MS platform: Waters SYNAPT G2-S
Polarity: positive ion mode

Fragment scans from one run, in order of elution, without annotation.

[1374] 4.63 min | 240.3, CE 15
tall (above 50% of base peak)	240.3
short (below 10%)	226.1; 225.5; 224.1; 213.1; 204.5; 189.1; 181.1; 116.9; 83.1; 61.7

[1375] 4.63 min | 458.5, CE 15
tall (above 50% of base peak)	458.5; 366.4
medium (10-50%)	367.4; 212.2
short (below 10%)	399.3; 367.5; 367.0; 366.3; 363.5; 301.5; 290.5; 288.0; 237.4; 233.1; 217.2; 181.0; 176.5; 144.9

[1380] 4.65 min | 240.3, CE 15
tall (above 50% of base peak)	240.3
short (below 10%)	240.2; 238.2; 218.2; 201.0; 200.9; 197.0; 181.0; 180.2; 159.0; 159.0; 145.1; 141.0; 140.1; 116.9; 115.1; 98.1; 53.0

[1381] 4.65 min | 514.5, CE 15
tall (above 50% of base peak)	514.5
medium (10-50%)	423.5; 422.5; 240.3
short (below 10%)	514.2; 465.2; 450.1; 424.5; 422.5; 345.1; 332.1; 295.9; 254.1; 226.2; 212.2; 128.9; 91.0; 59.1

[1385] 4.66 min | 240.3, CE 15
tall (above 50% of base peak)	240.3
short (below 10%)	240.2; 236.5; 236.0; 234.5; 227.1; 213.0; 206.4; 194.8; 192.0; 183.2; 182.2; 180.3; 161.3; 152.1; 141.0; 95.1

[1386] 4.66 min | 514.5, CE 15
tall (above 50% of base peak)	514.5; 422.5
medium (10-50%)	423.5; 240.3
short (below 10%)	514.6; 451.1; 436.1; 425.5; 385.9; 366.4; 349.2; 320.0; 318.9; 268.3; 241.3; 240.3; 160.8; 144.9

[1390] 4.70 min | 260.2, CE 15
tall (above 50% of base peak)	85.0
medium (10-50%)	260.2; 244.1; 144.1; 84.1
short (below 10%)	260.3; 202.1; 201.1; 169.9; 145.1; 143.5; 107.6; 107.1; 102.0; 88.0; 86.0; 85.0; 56.0

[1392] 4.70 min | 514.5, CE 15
tall (above 50% of base peak)	514.5; 422.5
medium (10-50%)	423.5; 240.3
short (below 10%)	489.5; 424.5; 410.1; 397.2; 358.3; 346.4; 332.1; 241.3; 241.3; 190.4; 144.9; 117.2; 91.0; 91.0

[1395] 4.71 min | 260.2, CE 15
tall (above 50% of base peak)	85.0
medium (10-50%)	260.2; 144.1; 86.0
short (below 10%)	260.2; 256.9; 212.9; 209.1; 201.1; 201.1; 197.0; 174.5; 164.1; 162.9; 152.9; 129.1; 85.4; 84.1

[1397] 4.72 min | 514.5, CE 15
tall (above 50% of base peak)	514.5
medium (10-50%)	423.5; 422.5; 240.3
short (below 10%)	424.5; 423.5; 423.5; 396.1; 332.1; 330.1; 306.8; 276.3; 268.3; 241.3; 226.2; 128.9; 91.0; 91.0

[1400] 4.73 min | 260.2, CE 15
tall (above 50% of base peak)	85.0
medium (10-50%)	260.2; 144.1
short (below 10%)	244.0; 243.1; 231.3; 230.1; 202.1; 201.1; 201.0; 183.6; 165.0; 138.9; 134.2; 98.0; 84.1

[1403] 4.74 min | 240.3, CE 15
tall (above 50% of base peak)	240.3
medium (10-50%)	240.3; 99.0
short (below 10%)	240.1; 226.0; 221.2; 213.0; 199.5; 165.1; 157.0; 154.2; 105.1; 95.1; 80.5; 65.0

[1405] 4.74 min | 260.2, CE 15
tall (above 50% of base peak)	85.0
medium (10-50%)	260.2; 144.1
short (below 10%)	145.1; 129.1; 99.1; 86.0; 84.1

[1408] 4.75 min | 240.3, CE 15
tall (above 50% of base peak)	240.3
medium (10-50%)	72.1
short (below 10%)	240.7; 240.6; 240.4; 214.4; 193.2; 181.1; 133.1; 129.1; 117.0; 99.0; 84.1

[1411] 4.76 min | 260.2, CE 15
tall (above 50% of base peak)	260.2; 85.0
medium (10-50%)	201.1; 144.1; 86.0; 84.1
short (below 10%)	260.5; 195.5; 174.1; 163.0; 129.1; 89.1; 84.4; 71.1; 60.1

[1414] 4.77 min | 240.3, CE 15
tall (above 50% of base peak)	240.3
short (below 10%)	226.0; 215.5; 207.1; 195.0; 193.0; 181.0; 180.6; 174.9; 155.1; 155.1; 145.1; 144.1; 99.0; 85.1; 84.1

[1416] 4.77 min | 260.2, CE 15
tall (above 50% of base peak)	85.0
medium (10-50%)	260.2; 144.1
short (below 10%)	244.3; 201.2; 201.1; 145.1; 145.1; 141.6; 86.0; 84.1

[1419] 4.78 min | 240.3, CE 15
tall (above 50% of base peak)	240.3
medium (10-50%)	191.0
short (below 10%)	240.4; 240.2; 240.1; 225.0; 202.1; 194.0; 186.0; 172.1; 144.1; 112.1

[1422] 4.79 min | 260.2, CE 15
tall (above 50% of base peak)	85.0
medium (10-50%)	260.2; 144.1; 84.1
short (below 10%)	260.5; 201.1; 163.3; 129.1; 117.1; 86.0

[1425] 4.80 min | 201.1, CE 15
tall (above 50% of base peak)	113.1; 112.1; 85.0; 84.1
medium (10-50%)	201.1; 162.4; 129.1; 117.0; 113.1; 102.1; 56.4

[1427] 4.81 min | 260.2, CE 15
tall (above 50% of base peak)	85.0
medium (10-50%)	260.2; 144.1
short (below 10%)	201.1; 171.5; 118.1; 112.1; 98.1; 86.0; 84.1; 71.1

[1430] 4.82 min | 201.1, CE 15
tall (above 50% of base peak)	112.1; 84.1; 75.5
medium (10-50%)	201.1; 181.0; 123.4; 121.1; 111.6; 88.9; 84.1; 53.3

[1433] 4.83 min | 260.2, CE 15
tall (above 50% of base peak)	85.0
medium (10-50%)	260.2; 144.1
short (below 10%)	260.5; 201.1; 99.1; 93.0; 86.0; 84.1

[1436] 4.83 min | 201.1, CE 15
tall (above 50% of base peak)	112.1
medium (10-50%)	185.1; 185.0; 184.9; 180.2; 170.1; 144.0; 123.1; 117.1; 113.1; 91.0

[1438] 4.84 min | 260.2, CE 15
tall (above 50% of base peak)	85.0
medium (10-50%)	260.2; 201.1; 144.1
short (below 10%)	145.1; 144.3; 129.1; 86.0; 85.1; 84.1; 77.5

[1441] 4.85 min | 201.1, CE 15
tall (above 50% of base peak)	129.1
medium (10-50%)	145.1; 136.0; 112.1; 112.1; 102.1; 84.1; 84.1

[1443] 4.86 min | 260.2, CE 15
tall (above 50% of base peak)	85.0
medium (10-50%)	260.2; 144.1
short (below 10%)	214.5; 208.1; 207.8; 201.1; 153.1; 152.1; 145.1; 128.7; 117.1; 105.1; 86.0; 84.1

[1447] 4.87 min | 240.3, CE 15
tall (above 50% of base peak)	240.3
short (below 10%)	240.2; 240.1; 222.9; 215.1; 207.1; 197.1; 193.2; 186.2; 184.3; 155.1; 142.0; 142.0; 99.0; 98.1; 87.7; 84.1; 58.1

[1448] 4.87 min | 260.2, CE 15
tall (above 50% of base peak)	85.0
medium (10-50%)	260.2; 144.1
short (below 10%)	202.1; 201.1; 145.1; 99.8; 99.1; 84.1; 57.0

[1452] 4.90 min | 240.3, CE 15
tall (above 50% of base peak)	240.3
short (below 10%)	240.2; 240.2; 225.1; 190.0; 172.9; 158.0; 116.9; 114.9; 98.1; 72.1
